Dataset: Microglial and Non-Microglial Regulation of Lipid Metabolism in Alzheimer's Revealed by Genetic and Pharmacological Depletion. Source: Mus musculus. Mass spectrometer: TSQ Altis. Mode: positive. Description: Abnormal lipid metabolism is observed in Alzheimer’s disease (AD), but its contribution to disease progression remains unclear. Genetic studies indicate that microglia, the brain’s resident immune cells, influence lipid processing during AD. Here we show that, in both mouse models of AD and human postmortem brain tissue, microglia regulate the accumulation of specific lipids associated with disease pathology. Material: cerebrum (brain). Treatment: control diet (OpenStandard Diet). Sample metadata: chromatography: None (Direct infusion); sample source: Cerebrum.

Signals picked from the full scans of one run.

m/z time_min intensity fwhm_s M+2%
530.3 0.36 7.6e4 6 -
570.4 0.36 6.0e4 5 -
512.3 0.36 4.7e4 5 -
571.1 0.36 4.3e4 5 -
381.3 0.37 3.0e5 3 -
531.4 0.37 1.0e5 6 -
252.1 0.37 7.9e4 8 -
401.5 0.37 5.7e4 6 -
585.1 0.37 4.1e4 3 -
557.6 0.37 3.8e4 5 -
453.9 0.37 2.8e4 4 -
390.4 0.37 2.8e4 9 -
436.5 0.37 2.4e4 6 -
359.2 0.39 2.2e5 3 -
364.2 0.39 1.7e5 4 -
383.2 0.39 1.1e5 4 -
511.3 0.39 8.6e4 4 -
378.3 0.39 5.3e4 4 -
592.5 0.39 5.0e4 6 -
293.1 0.40 4.0e5 3 -
292.2 0.40 1.3e5 3 -
226.1 0.41 3.9e5 6 -
323.1 0.41 2.6e5 3 -
329.2 0.43 2.5e5 6 -
560.3 0.43 7.2e4 3 -
568.3 0.43 5.3e4 3 -
247.1 0.44 2.0e5 6 -
508.4 0.44 9.1e4 6 -
292.2 0.45 1.3e5 3 -
218.1 0.45 1.2e5 3 -
445.3 0.45 1.2e5 4 -
581.5 0.45 1.1e5 4 -
444.1 0.45 3.3e4 6 -
317.2 0.47 2.0e5 3 -
219.1 0.47 1.5e5 4 -
430.2 0.47 1.1e5 3 -
545.3 0.47 7.6e4 4 -
432.3 0.47 6.6e4 5 -
526.8 0.47 3.8e4 8 -
464.4 0.48 1.8e5 3 -
505.3 0.48 9.0e4 3 -
594.4 0.48 3.6e4 4 -
